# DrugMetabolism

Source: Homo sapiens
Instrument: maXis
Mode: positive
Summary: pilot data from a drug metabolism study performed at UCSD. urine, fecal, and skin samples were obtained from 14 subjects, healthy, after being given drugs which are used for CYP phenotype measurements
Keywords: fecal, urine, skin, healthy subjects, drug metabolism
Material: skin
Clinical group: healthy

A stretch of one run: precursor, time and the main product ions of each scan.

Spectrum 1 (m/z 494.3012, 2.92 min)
87.038,13.8
89.054,48.0
102.062,20.3
111.071,9.0
124.077,22.2
133.083,100.0
146.093,11.2
151.036,15.3
155.098,35.5
177.111,20.2
184.062,8.0
190.121,7.3
197.011,9.2
199.123,22.5
221.140,28.6
222.142,8.0
233.075,18.8
249.042,11.3
267.052,13.2
281.138,16.6
282.062,6.8
283.152,22.2
285.069,15.1
301.095,27.0
303.031,25.4
305.025,8.9
313.049,7.3
459.130,30.1

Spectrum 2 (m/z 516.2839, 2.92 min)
85.026,1.9
89.055,4.3
133.081,6.1
149.057,2.5
177.108,4.9
199.122,3.4
209.154,2.4
211.170,8.2
221.136,4.1
230.070,3.3
233.081,5.8
252.079,2.0
276.156,1.8
283.026,3.0
305.129,2.1
306.142,2.4
307.147,5.3
309.127,2.1
309.170,2.9
330.109,1.8
353.218,2.3
410.114,2.4
470.098,1.8
513.277,3.6
513.778,3.2
513.804,2.7
514.301,2.4
516.284,100.0

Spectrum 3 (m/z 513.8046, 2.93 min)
80.046,13.5
89.056,68.4
124.075,24.4
133.081,36.8
149.059,15.3
155.096,29.8
177.111,45.1
181.049,15.3
188.099,30.6
191.143,21.2
193.078,13.2
209.150,14.5
210.113,13.0
211.166,13.2
221.138,18.4
233.077,100.0
254.143,23.8
259.058,13.0
283.026,31.6
300.992,34.7
302.990,25.4
303.125,19.9
305.133,30.1
307.155,40.2
459.275,12.4
505.284,18.1
511.249,23.1
512.250,23.1

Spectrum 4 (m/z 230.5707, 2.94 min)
95.043,2.4
105.028,100.0
106.033,14.5
145.014,8.8
149.057,25.7
150.061,20.9
160.987,20.0
163.026,19.0
179.000,30.8
180.002,3.6
181.035,17.6
197.010,37.9
198.009,2.9
199.012,3.2
207.052,22.9
208.052,3.1
215.022,32.1
216.026,2.5
223.022,2.4
225.065,12.8

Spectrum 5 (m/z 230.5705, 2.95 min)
105.028,100.0
106.031,7.3
125.092,2.1
145.016,8.5
149.057,30.3
150.061,12.5
160.988,23.9
163.027,14.3
179.000,19.3
180.010,3.3
181.034,14.2
182.043,2.6
183.032,2.3
197.009,35.7
198.013,2.9
207.054,16.3
215.023,26.3
216.023,4.2
225.066,16.4

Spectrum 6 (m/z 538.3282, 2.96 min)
80.050,9.6
89.053,65.6
102.061,18.0
131.067,12.3
133.083,100.0
134.086,16.2
142.089,9.6
146.091,11.9
151.035,21.3
153.074,10.1
155.094,25.9
175.096,14.7
177.111,47.4
191.082,10.5
199.125,36.0
212.135,10.7
221.134,19.7
221.157,11.2
229.090,16.9
230.072,22.4
243.145,18.0
265.174,14.7
330.101,9.4
397.229,9.6
535.283,33.4
535.770,10.7
536.263,10.3
536.313,11.0

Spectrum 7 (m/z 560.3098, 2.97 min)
87.039,6.5
89.054,17.6
90.057,2.7
133.082,29.1
144.076,2.8
155.099,8.9
166.084,3.5
175.096,4.4
177.109,15.4
178.113,2.7
188.103,4.6
199.126,7.3
210.116,2.8
221.139,7.5
233.082,4.5
251.165,2.6
265.161,2.9
347.151,2.5
349.162,5.6
351.179,10.9
351.210,5.5
413.156,2.7
549.318,4.4
557.297,13.8
557.828,6.1
558.298,3.6
558.337,7.5
560.312,100.0

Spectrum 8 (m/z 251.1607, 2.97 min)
94.061,3.5
95.045,2.4
121.056,2.6
125.088,2.4
137.142,2.1
156.056,3.4
159.074,3.4
162.007,3.8
164.067,2.9
168.132,3.9
171.027,2.7
171.049,4.4
173.127,3.9
177.130,2.9
187.109,3.2
189.040,3.1
191.105,3.5
205.177,2.2
206.218,2.7
208.173,2.4
211.059,3.9
216.053,4.0
216.102,2.7
218.075,2.7
229.077,3.1
232.088,3.3
232.144,3.9
251.160,100.0

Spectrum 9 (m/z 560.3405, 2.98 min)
89.054,60.7
102.063,13.1
124.076,11.3
133.083,100.0
134.086,9.0
146.089,9.7
155.097,29.3
166.090,8.5
175.095,7.1
177.109,48.3
178.109,6.8
181.055,7.1
199.122,32.8
221.136,28.5
233.071,6.8
235.093,8.1
243.149,12.8
298.168,5.9
335.184,13.6
337.105,36.0
338.112,6.3
349.159,8.3
349.192,14.1
351.177,31.0
351.210,9.5
557.781,6.5
557.805,6.8
558.264,8.1

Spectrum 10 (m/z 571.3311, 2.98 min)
89.055,49.8
133.082,91.1
144.072,44.3
166.088,43.3
175.093,13.4
177.108,53.7
181.044,26.2
184.070,12.9
188.099,44.1
209.154,15.1
210.115,34.6
221.135,21.0
232.123,26.5
233.082,16.1
254.140,27.5
285.075,14.6
327.076,13.1
328.079,13.6
347.150,12.1
363.151,13.4
365.136,100.0
397.241,12.9
435.222,12.1
568.309,41.3
568.853,16.1
569.292,25.0
569.323,26.0
571.323,26.7

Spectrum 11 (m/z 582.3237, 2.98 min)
87.039,2.2
89.054,9.6
102.063,2.4
133.082,16.9
134.085,2.2
144.076,3.9
155.095,5.0
166.089,2.2
177.109,10.1
199.123,4.0
221.133,3.8
243.153,3.5
254.141,3.7
265.139,2.5
267.154,3.1
298.166,2.5
337.110,4.9
351.183,2.7
387.148,2.5
398.251,2.2
571.333,4.1
571.834,6.0
572.337,3.3
579.310,11.6
579.818,4.5
579.857,2.1
580.350,7.6
582.324,100.0

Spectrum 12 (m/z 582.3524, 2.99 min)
87.039,14.6
89.054,73.0
95.048,7.2
102.065,15.0
117.085,6.4
124.076,23.3
133.083,100.0
144.072,7.7
155.094,29.2
161.114,6.9
166.086,9.8
168.104,10.3
177.108,60.1
181.051,13.0
199.126,24.7
221.138,21.6
239.148,7.7
243.149,14.8
265.141,7.1
265.166,8.5
268.073,9.2
309.190,8.2
337.111,10.6
355.162,6.2
362.218,6.1
579.323,23.7
579.837,20.7
580.332,15.6

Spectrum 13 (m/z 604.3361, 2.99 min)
89.055,3.0
133.082,5.3
143.068,1.1
144.072,3.2
166.088,4.1
177.111,2.1
183.061,1.0
188.105,3.0
210.111,2.4
221.134,1.2
232.129,2.1
254.139,1.0
260.167,1.1
265.170,1.8
289.140,1.3
291.143,1.2
298.165,1.9
335.133,1.0
335.189,2.0
351.208,1.6
483.158,1.1
593.347,6.0
593.854,2.5
601.331,5.3
601.841,7.7
602.301,1.9
602.363,2.0
604.336,100.0

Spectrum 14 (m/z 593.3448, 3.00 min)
87.036,9.3
89.055,87.5
117.088,9.9
133.083,100.0
144.074,20.8
155.098,10.3
166.088,34.6
177.111,41.0
188.103,32.5
199.123,11.7
210.117,18.6
221.136,17.0
232.129,30.3
243.151,9.3
254.134,9.3
276.160,11.4
277.103,14.3
281.180,11.4
335.182,10.4
337.105,20.7
350.189,9.6
351.179,17.2
353.222,10.9
381.222,12.0
382.197,10.7
589.807,19.4
590.311,14.3
590.821,11.2

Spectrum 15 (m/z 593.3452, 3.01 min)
89.054,51.1
133.082,100.0
144.074,22.5
166.089,45.1
177.108,45.1
181.048,29.2
188.099,33.2
199.125,12.5
210.116,56.5
221.137,16.3
232.128,18.9
254.142,17.1
276.158,16.7
277.106,35.0
281.171,20.7
282.077,11.5
307.167,14.5
337.078,11.5
337.107,30.4
338.104,12.3
343.096,17.1
349.189,18.9
351.178,33.2
365.147,16.1
381.117,11.5
590.325,22.3
591.248,14.1
591.313,23.5

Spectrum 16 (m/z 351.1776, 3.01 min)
87.036,3.0
101.053,3.1
122.097,3.7
125.098,3.2
134.094,3.6
147.077,4.1
149.097,3.5
151.099,3.9
167.110,5.2
183.094,5.8
193.071,3.7
193.088,3.6
207.136,3.1
217.134,3.1
223.124,3.2
233.088,4.1
235.093,25.7
277.112,4.7
293.140,24.5
298.075,3.2
313.233,3.1
323.160,3.2
333.192,3.8
334.222,3.3
335.166,4.0
349.163,20.7
349.195,23.7
351.178,100.0

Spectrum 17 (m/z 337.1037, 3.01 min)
127.073,0.8
143.092,0.9
149.067,1.4
151.106,0.8
155.082,0.8
161.050,1.0
171.121,1.4
191.104,1.1
195.027,0.8
205.075,0.8
210.076,1.1
229.080,1.1
243.119,0.8
245.081,0.8
247.094,0.8
261.081,1.0
265.183,0.8
269.123,1.1
284.142,0.8
301.215,0.9
302.144,0.9
318.224,1.1
319.132,1.0
321.181,1.4
325.108,1.1
335.121,1.8
335.182,37.4
337.104,100.0

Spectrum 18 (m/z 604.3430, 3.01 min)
80.046,4.6
89.055,30.4
102.063,9.5
117.087,10.8
124.079,6.3
131.065,5.8
133.083,62.8
144.073,7.1
146.092,4.3
151.069,4.9
155.096,14.3
177.110,37.1
179.068,6.1
199.124,22.0
221.141,24.0
243.154,6.9
265.163,13.6
277.106,6.1
289.138,4.5
331.223,4.8
349.161,5.2
351.177,8.3
351.211,6.4
365.132,13.4
601.320,10.2
601.859,7.8
602.350,9.0
604.337,100.0

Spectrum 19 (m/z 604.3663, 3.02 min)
87.040,28.1
89.054,82.2
102.061,32.2
124.076,23.0
133.083,91.8
144.079,17.8
155.098,34.1
177.109,100.0
190.119,20.4
199.123,47.8
221.140,28.9
243.156,48.1
245.145,15.9
254.142,18.5
277.103,60.0
289.141,26.3
292.111,15.9
305.111,21.5
305.141,15.9
337.099,71.1
351.174,32.2
351.221,28.5
365.194,19.3
399.103,15.9
402.200,15.2
418.242,21.1
593.347,28.9
602.356,20.7

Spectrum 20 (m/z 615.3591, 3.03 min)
87.038,20.2
89.058,27.0
117.084,19.0
133.082,69.0
144.071,30.6
165.084,20.2
166.092,18.7
181.045,100.0
182.049,40.9
188.102,55.6
210.117,29.4
221.134,22.6
265.148,20.2
277.107,78.6
283.168,60.3
284.175,19.8
303.080,19.4
303.120,22.2
305.138,42.1
343.207,29.8
365.145,23.0
417.151,20.6
594.352,22.2
611.826,35.7
612.329,48.4
613.222,48.0
613.303,21.0
613.353,48.4

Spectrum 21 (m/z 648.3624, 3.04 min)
89.054,15.0
117.086,2.8
124.075,2.8
133.080,17.7
166.085,3.4
177.111,10.6
179.066,3.5
199.122,3.0
210.117,5.3
221.137,13.8
243.145,3.5
277.103,3.2
287.164,3.0
291.165,3.3
311.214,3.4
321.134,2.8
329.192,3.7
335.182,3.5
337.103,53.4
391.169,3.0
443.187,3.3
601.337,3.5
637.364,3.3
637.870,7.2
645.356,9.5
645.877,9.6
646.385,12.8
648.362,100.0

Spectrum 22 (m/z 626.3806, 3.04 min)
89.054,7.9
133.083,13.6
134.088,4.2
155.094,2.2
166.087,2.9
177.108,7.0
199.125,2.9
205.083,2.3
221.133,5.4
243.147,2.9
245.939,5.0
281.173,2.6
282.114,2.2
337.107,2.6
351.659,2.1
361.199,2.1
416.970,2.0
541.010,7.0
542.008,2.8
615.951,2.1
622.032,8.0
623.032,100.0
623.228,2.8
623.320,2.6
624.037,28.2
624.334,4.2
624.384,3.6

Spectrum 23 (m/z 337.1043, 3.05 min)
99.036,1.0
105.025,0.9
109.059,0.9
113.056,1.8
123.040,1.5
133.084,1.1
134.083,0.9
139.112,1.0
141.072,1.0
148.047,1.2
163.070,1.0
163.956,0.8
178.093,1.4
197.083,1.0
205.100,0.9
216.063,0.9
230.070,1.3
235.169,0.9
248.171,0.8
251.116,0.8
251.150,0.9
268.158,0.8
291.129,1.2
293.155,0.8
295.049,1.0
335.139,3.2
335.179,9.0
337.104,100.0

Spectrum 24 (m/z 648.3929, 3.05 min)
89.054,9.8
95.043,4.6
97.058,4.6
133.085,16.8
149.053,5.7
155.094,15.9
177.111,13.7
183.075,6.5
187.109,4.6
220.130,5.6
221.136,5.9
243.150,4.8
265.162,6.9
296.097,5.1
302.188,4.8
319.142,5.6
333.174,4.6
335.189,8.8
337.103,100.0
337.190,4.7
338.109,7.4
354.202,7.4
447.926,4.6
519.096,6.8
521.336,4.8
645.310,7.0
645.344,5.9
646.397,6.5

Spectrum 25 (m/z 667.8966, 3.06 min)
81.026,29.7
89.054,68.8
133.082,100.0
145.095,26.9
149.053,26.0
166.079,40.6
167.099,32.1
177.108,94.8
188.107,34.4
199.121,28.3
219.141,25.0
221.139,39.6
265.133,25.0
265.163,22.2
288.163,30.2
325.200,26.0
345.177,23.6
351.180,35.8
351.217,85.8
367.215,26.0
371.122,28.8
395.201,23.6
659.381,26.4
664.325,22.6
665.271,33.5
665.340,31.6
665.934,24.1
667.900,23.1

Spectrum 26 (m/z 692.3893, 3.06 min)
79.048,5.5
89.054,5.8
101.057,5.7
133.084,23.3
165.090,6.9
166.084,8.5
175.092,7.0
177.105,10.9
188.107,6.1
207.110,6.1
210.115,12.0
254.143,5.5
287.161,5.5
335.185,8.4
347.147,8.1
349.212,7.5
351.209,9.1
379.173,5.3
381.191,5.8
383.220,7.3
488.800,5.3
623.545,5.9
625.395,5.5
681.394,11.4
689.379,10.6
689.904,21.1
690.406,17.7
692.384,100.0

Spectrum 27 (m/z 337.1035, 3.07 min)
101.057,1.0
111.038,0.8
145.017,0.8
151.032,0.9
151.073,2.2
153.090,1.0
178.998,1.5
181.123,0.8
187.075,0.8
205.075,1.3
223.063,0.9
228.114,0.8
229.174,1.0
254.140,0.8
259.108,0.9
267.145,1.2
280.063,0.9
286.151,0.9
295.055,0.9
303.156,0.9
304.154,1.1
317.262,1.1
319.212,0.9
320.159,0.9
333.150,1.5
335.146,3.6
335.182,7.9
337.105,100.0

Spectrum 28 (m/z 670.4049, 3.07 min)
81.028,100.0
89.054,82.2
133.082,55.7
155.106,57.0
172.102,50.6
175.103,57.0
177.093,77.2
193.121,51.9
195.061,55.7
199.120,59.5
211.132,60.7
232.136,57.0
261.191,50.6
264.157,59.5
319.189,60.7
335.192,73.4
337.107,49.4
365.145,50.6
368.725,49.4
369.153,83.5
377.099,55.7
494.163,48.1
559.669,54.4
632.882,62.0
636.413,51.9
654.237,54.4
667.352,93.7
667.897,89.9

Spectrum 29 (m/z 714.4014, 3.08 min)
79.048,5.6
81.027,6.5
83.043,6.6
89.055,8.5
125.056,5.9
129.067,5.5
133.085,9.3
161.054,6.5
169.079,6.7
177.109,14.9
179.103,6.3
192.099,5.5
245.153,5.6
263.156,5.6
295.114,5.6
351.211,8.4
353.194,8.9
363.217,6.2
365.223,6.3
367.176,6.7
397.185,8.1
622.673,5.6
634.508,6.5
711.392,11.5
711.929,16.2
712.309,6.5
712.441,14.6
714.400,100.0

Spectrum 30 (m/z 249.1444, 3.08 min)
111.000,4.8
129.047,3.2
136.038,6.5
140.038,6.7
141.087,8.9
151.075,3.8
179.999,6.0
192.023,3.2
197.013,5.8
201.090,3.4
209.023,4.8
215.003,6.5
215.026,3.8
228.048,3.4
233.139,8.1
241.104,4.4
243.012,3.8
245.814,5.4
249.145,100.0

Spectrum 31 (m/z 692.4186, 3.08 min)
81.029,56.7
89.056,40.8
123.030,37.5
133.087,42.5
169.086,37.5
175.106,36.7
185.115,37.5
199.129,59.2
204.103,36.7
337.107,55.0
347.193,41.7
348.162,40.8
349.159,100.0
349.198,60.0
351.187,60.0
377.186,41.7
381.182,37.5
381.226,43.3
395.199,42.5
435.278,40.8
497.950,39.2
518.153,47.5
559.553,38.3
650.413,48.3
668.598,36.7
677.211,53.3
681.406,57.5
689.348,45.9

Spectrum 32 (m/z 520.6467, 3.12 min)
80.048,31.3
87.034,11.9
89.054,68.1
95.044,19.5
102.065,23.7
111.068,15.3
124.079,27.4
133.083,100.0
145.082,22.0
146.093,21.5
155.098,48.6
164.101,14.4
168.097,15.8
177.108,45.8
188.114,13.3
190.123,15.0
199.126,32.2
221.135,18.1
245.140,12.7
265.130,19.8
265.170,14.1
276.157,14.1
309.204,13.0
337.097,12.1
345.093,11.9
518.206,13.3
518.245,18.1
518.295,24.0

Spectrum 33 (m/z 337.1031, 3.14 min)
107.043,0.8
107.084,0.9
123.041,1.1
137.057,0.9
138.088,1.2
139.046,0.9
153.076,0.8
163.074,1.3
165.089,0.8
170.055,1.1
181.121,0.8
182.055,0.8
189.098,1.1
193.121,1.3
206.092,0.8
213.068,0.9
217.084,0.9
223.081,0.8
223.150,1.1
225.088,0.9
229.106,0.8
248.089,0.8
252.099,0.9
261.118,0.9
265.141,1.1
279.167,1.0
335.180,14.8
337.104,100.0

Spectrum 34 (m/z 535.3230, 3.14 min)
80.048,12.8
87.038,16.9
89.056,18.9
102.059,12.2
111.070,15.4
124.079,17.1
133.082,100.0
135.079,16.0
144.069,15.4
146.093,17.1
155.096,15.4
166.087,16.3
171.968,15.1
177.110,50.3
188.103,15.7
205.081,12.8
210.116,14.2
232.126,13.1
249.110,34.9
277.181,13.1
287.045,12.8
323.183,16.9
334.165,15.4
337.099,16.0
365.131,15.1
391.117,14.8
515.276,14.8
533.275,35.2

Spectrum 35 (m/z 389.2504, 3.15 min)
107.085,2.4
125.094,4.7
155.098,3.3
167.068,3.9
167.100,5.2
184.131,2.2
190.062,3.7
191.111,3.1
218.084,2.2
229.128,3.3
263.122,2.7
266.094,2.3
271.217,2.3
275.101,2.7
276.159,2.7
282.088,2.6
291.099,3.2
304.095,2.6
307.104,2.3
333.160,4.6
337.106,2.3
351.131,2.7
357.131,3.0
371.210,2.5
387.147,4.1
387.227,5.5
387.254,4.2
389.249,100.0

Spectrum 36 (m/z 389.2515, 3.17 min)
97.095,2.8
111.077,3.0
121.064,3.0
135.081,3.4
135.116,3.5
140.040,2.7
165.120,3.2
180.106,3.3
206.043,3.0
227.097,4.3
235.142,3.0
253.132,2.8
270.060,2.9
278.145,4.3
299.114,3.3
323.163,3.0
327.206,6.1
351.252,4.0
352.257,3.5
358.214,4.3
370.153,3.1
371.043,3.2
374.275,2.8
387.155,4.6
387.187,7.1
387.209,4.8
387.295,4.3
389.250,100.0

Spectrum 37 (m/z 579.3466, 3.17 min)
87.037,12.6
89.053,36.0
133.082,37.7
146.089,15.5
155.096,38.4
177.107,56.2
188.100,16.5
199.121,16.0
210.116,12.3
221.139,17.5
244.150,12.6
265.141,13.3
267.160,27.1
275.052,10.6
337.099,25.9
338.103,15.5
353.180,13.3
365.105,12.6
365.136,29.8
366.140,17.0
367.168,15.5
367.203,10.8
463.266,13.8
576.353,15.0
577.230,15.8
577.294,34.0
577.329,36.7
579.348,100.0

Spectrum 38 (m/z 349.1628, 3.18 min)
99.036,2.0
109.061,2.1
117.080,2.0
119.079,2.0
143.050,2.5
149.052,2.0
151.073,2.0
155.101,3.4
157.096,3.8
192.071,2.0
196.175,2.1
203.127,2.6
211.139,3.0
233.078,2.1
258.105,2.5
265.119,2.2
275.084,2.0
275.162,2.3
291.128,2.4
295.243,2.3
312.140,3.0
313.225,3.0
333.199,3.6
334.108,2.4
347.109,5.4
347.145,2.3
347.180,12.1
349.163,100.0

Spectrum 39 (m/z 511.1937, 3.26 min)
80.047,8.3
129.132,7.3
139.070,7.9
159.111,6.7
167.065,6.5
168.104,8.7
191.123,6.9
207.138,9.3
211.136,14.3
234.111,7.9
255.063,9.3
268.162,7.9
274.111,8.9
285.019,12.5
309.115,6.7
336.099,7.7
340.128,7.9
372.173,6.7
437.275,7.7
446.272,6.9
469.019,6.7
476.232,7.3
495.173,9.3
495.326,8.9
506.514,7.5
509.273,37.3
509.310,40.1
511.193,100.0

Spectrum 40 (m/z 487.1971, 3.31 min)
125.089,2.6
133.062,3.0
151.056,2.8
177.053,4.4
178.063,5.0
179.074,2.5
185.096,2.2
187.092,2.8
191.070,2.4
193.113,2.6
245.083,3.6
249.148,4.8
251.158,7.4
252.166,3.3
261.107,33.2
261.238,2.4
262.105,2.6
317.168,2.6
325.144,100.0
326.148,18.0
327.149,3.6
369.663,2.9
439.231,3.8
484.237,2.6
484.305,4.3
485.143,2.9
485.237,11.5
485.290,5.0

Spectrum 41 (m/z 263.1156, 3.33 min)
105.021,2.8
109.099,2.1
115.054,3.1
130.982,2.0
163.077,4.1
177.160,2.5
178.998,2.1
185.040,2.1
192.979,3.5
215.177,2.4
222.180,2.2
231.116,2.0
233.107,2.1
260.812,3.0
261.063,2.5
261.108,100.0
263.115,35.8

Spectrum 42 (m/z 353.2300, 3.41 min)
85.054,2.6
111.077,3.4
113.059,3.1
123.114,2.2
127.069,3.9
140.074,2.2
149.055,3.1
153.091,2.3
157.048,2.4
169.084,3.2
171.099,2.1
175.079,2.3
175.107,2.3
179.000,2.1
187.132,2.5
207.077,2.3
209.114,2.7
225.083,2.4
241.177,3.5
254.052,2.3
258.146,2.2
277.229,2.2
297.115,2.2
333.206,2.3
338.998,2.6
351.144,3.6
351.212,16.3
353.230,100.0

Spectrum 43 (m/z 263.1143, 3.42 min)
261.109,100.0
263.116,24.9

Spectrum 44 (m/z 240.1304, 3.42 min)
105.029,21.2
117.087,11.6
123.040,2.2
163.073,100.0
164.076,8.2

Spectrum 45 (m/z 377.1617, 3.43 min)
197.081,6.2
206.085,2.8
258.101,100.0
259.104,3.6
277.074,2.4
295.085,3.7

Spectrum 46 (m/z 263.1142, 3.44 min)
261.109,100.0
263.114,25.0

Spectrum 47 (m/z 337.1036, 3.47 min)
97.096,1.3
99.036,1.1
113.059,1.3
127.107,1.2
141.103,1.5
145.103,1.4
155.102,2.4
173.090,1.3
202.093,1.3
215.144,1.1
217.093,1.5
219.126,1.1
226.103,1.1
228.116,1.5
237.089,1.5
241.157,1.7
254.013,1.3
259.100,1.4
267.154,1.1
277.099,1.1
295.052,1.5
303.141,1.4
309.173,1.3
311.054,1.2
321.190,1.4
335.181,6.1
335.219,14.4
337.105,100.0

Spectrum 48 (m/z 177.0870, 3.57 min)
89.057,10.6
146.991,8.2
165.065,6.4
177.088,100.0

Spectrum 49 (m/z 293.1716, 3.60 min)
93.069,13.3
95.046,8.2
107.050,10.4
107.081,11.7
123.038,31.0
124.041,10.4
125.093,13.9
161.060,12.7
178.997,9.5
185.062,9.5
188.122,11.7
197.120,10.4
209.116,19.3
210.127,10.1
219.142,9.5
227.132,8.9
233.184,10.4
235.131,12.3
263.121,11.4
264.123,11.7
265.148,9.2
274.145,8.5
275.201,18.4
277.233,8.9
283.101,13.9
290.160,11.7
291.153,9.2
293.170,100.0

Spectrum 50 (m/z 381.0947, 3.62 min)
85.095,5.1
99.035,2.8
125.093,8.4
165.085,3.4
179.105,4.2
183.173,3.4
193.126,3.5
195.100,4.4
201.118,3.2
201.145,3.2
201.160,4.4
209.114,3.0
211.137,2.9
214.099,2.7
217.074,2.8
233.076,40.2
237.104,3.6
240.154,2.7
283.044,2.8
299.143,3.6
306.736,2.9
345.264,2.7
347.168,2.7
365.146,3.1
379.166,4.7
379.208,8.5
379.238,6.4
381.094,100.0

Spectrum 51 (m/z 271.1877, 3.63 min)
81.064,2.7
87.038,2.8
97.068,3.9
109.097,3.4
119.036,2.3
121.050,2.8
133.102,6.5
175.148,5.0
179.138,3.4
194.084,4.2
195.137,2.7
196.139,2.7
197.014,2.9
201.097,2.8
235.203,3.4
240.121,5.4
240.232,4.2
249.134,12.0
251.203,2.9
252.123,2.7
252.194,3.9
253.176,4.2
255.159,4.4
257.108,2.8
258.138,2.9
265.007,2.4
269.203,2.8
271.187,100.0
